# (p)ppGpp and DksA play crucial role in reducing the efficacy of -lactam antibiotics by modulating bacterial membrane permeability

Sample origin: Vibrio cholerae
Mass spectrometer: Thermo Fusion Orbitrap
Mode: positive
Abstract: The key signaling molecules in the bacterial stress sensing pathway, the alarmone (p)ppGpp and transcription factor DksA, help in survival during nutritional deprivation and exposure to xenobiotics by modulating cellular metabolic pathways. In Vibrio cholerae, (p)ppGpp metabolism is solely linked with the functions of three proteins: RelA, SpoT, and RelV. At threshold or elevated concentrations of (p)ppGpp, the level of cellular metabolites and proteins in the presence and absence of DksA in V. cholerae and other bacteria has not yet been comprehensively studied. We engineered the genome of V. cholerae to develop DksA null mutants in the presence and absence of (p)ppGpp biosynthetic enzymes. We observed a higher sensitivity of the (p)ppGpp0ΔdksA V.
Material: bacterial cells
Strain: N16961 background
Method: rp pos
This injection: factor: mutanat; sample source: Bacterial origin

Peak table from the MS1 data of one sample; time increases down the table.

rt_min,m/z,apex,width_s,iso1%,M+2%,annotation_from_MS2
11.51,365.7339,4.8e4,25,-,-,
11.54,511.3031,2.0e5,7,25,-,
11.54,259.2057,1.5e5,14,23,-,C18H27O+
11.54,493.2925,1.4e5,7,26,-,
11.54,533.2851,9.4e4,7,32,-,
11.54,336.3261,8.7e4,9,-,-,
11.57,101.0962,1.9e5,77,7,-,
11.57,704.5225,1.4e5,53,-,-,PE 33:1; C38H74NO8P [M+H]+
11.57,87.0806,1.1e5,80,-,-,C5H11O+
11.57,522.5973,1.0e5,25,39,-,
11.57,722.4878,8.9e4,9,86,-,
11.57,764.5436,8.8e4,28,50,24,
11.60,116.9860,4.8e5,21,-,-,
11.60,575.5034,2.2e5,32,-,-,
11.60,149.0121,1.9e5,21,-,-,
11.60,769.4990,1.3e5,28,48,22,C40H75O10P [M+Na]+
11.60,577.5202,4.9e4,30,-,-,
11.63,339.1844,3.4e5,9,17,-,
11.63,504.8507,1.3e5,5,58,-,
11.63,228.2322,1.2e5,9,-,-,
11.63,663.4538,6.3e4,25,48,-,
11.63,552.4136,6.3e4,11,-,-,
11.63,406.3293,5.0e4,18,-,-,
11.63,685.4356,4.4e4,12,46,-,
11.66,529.8691,8.2e4,12,60,-,
11.69,353.2666,3.1e7,9,20,2,
11.69,716.5221,9.3e6,21,44,8,PE 34:2; C39H74NO8P [M+H]+
11.69,331.2840,7.2e6,9,21,2,
11.69,683.5419,6.2e6,9,41,10,
11.69,348.3111,4.6e6,9,21,2,MG 16:0; C19H38O4 [M+NH4]+
11.69,313.2733,2.3e6,9,20,2,C19H37O3+
11.69,515.3952,1.3e6,7,65,-,
11.69,745.5125,5.7e5,9,46,29,
11.69,708.0141,5.1e5,9,87,-,
11.69,431.2089,2.4e5,9,23,41,
11.69,719.5411,1.7e5,23,-,-,
11.69,350.2581,1.7e5,7,-,-,
11.69,370.2438,1.5e5,9,-,-,
11.69,282.2792,1.4e5,7,-,-,
11.69,680.4747,1.2e5,7,-,-,
11.69,695.0060,1.1e5,7,91,-,
11.69,729.5345,1.1e5,7,71,22,
11.69,700.0254,8.6e4,7,100,-,
11.69,407.2741,7.8e4,9,-,-,
11.72,415.2363,2.0e6,9,21,3,
11.72,391.2839,5.5e5,9,26,-,
11.72,413.2659,4.7e5,11,25,-,
11.72,399.2587,4.0e5,9,23,14,
11.72,743.5422,1.8e5,7,69,25,
11.72,576.5068,8.7e4,30,-,-,
11.72,239.2370,7.3e4,9,-,-,
11.72,439.2034,5.8e4,9,-,-,
11.72,371.2383,5.0e4,9,-,-,
11.75,542.8764,3.6e5,11,55,-,
11.75,634.4435,1.6e5,16,33,-,
11.75,534.8882,5.1e4,11,97,-,
11.75,556.5300,4.8e4,16,-,-,
11.78,678.5064,1.0e5,21,42,-,
11.78,87.0806,1.0e5,21,-,-,C5H11O+
11.81,512.5039,1.4e6,14,37,6,C32H66NO3+
11.81,377.7385,7.6e5,14,41,-,
11.81,738.5042,4.7e5,16,44,8,C39H74NO8P [M+Na]+
11.81,369.7497,1.2e5,14,50,-,
11.81,735.4960,1.1e5,11,90,-,
11.81,457.3500,8.2e4,11,26,-,
11.81,496.4209,5.5e4,11,-,-,
11.81,501.3762,5.0e4,11,-,-,
11.81,540.4470,4.8e4,11,40,-,
11.81,452.3946,4.4e4,9,-,-,
11.84,365.2324,5.9e4,16,-,-,
11.84,785.4633,4.4e4,14,52,-,
11.87,759.4476,5.8e4,14,40,-,
11.87,800.4749,4.4e4,14,44,-,
11.95,166.9849,4.8e4,174,-,-,
11.98,116.9861,1.2e6,39,2,1,
11.98,134.9966,5.0e5,39,3,-,
11.98,102.9704,1.3e5,37,-,-,
11.98,162.9914,1.0e5,18,-,-,
11.98,101.0033,7.7e4,34,8,25,
11.98,101.0085,6.3e4,62,10,31,
11.98,185.1149,5.3e4,51,10,-,
12.01,149.0123,5.1e5,37,3,1,
12.01,84.9599,4.5e5,41,1,-,
12.01,133.0347,2.5e5,51,3,16,
12.01,120.9809,4.5e4,39,-,-,
12.04,297.2400,3.8e5,71,-,-,
12.04,283.2244,2.0e5,75,16,-,C15H32NaO3+
12.04,140.9525,6.9e4,30,-,-,
12.07,301.1687,1.4e5,41,16,-,
12.13,298.2433,6.7e4,78,-,-,
12.16,141.0139,4.9e4,41,-,-,
12.19,127.0347,1.1e5,39,-,-,
12.22,155.0295,9.9e4,37,-,-,
12.25,118.9791,5.9e4,85,-,-,
12.52,181.0287,6.4e4,53,-,-,
12.60,125.0390,1.7e5,71,-,-,
12.63,153.0339,7.4e4,58,-,-,
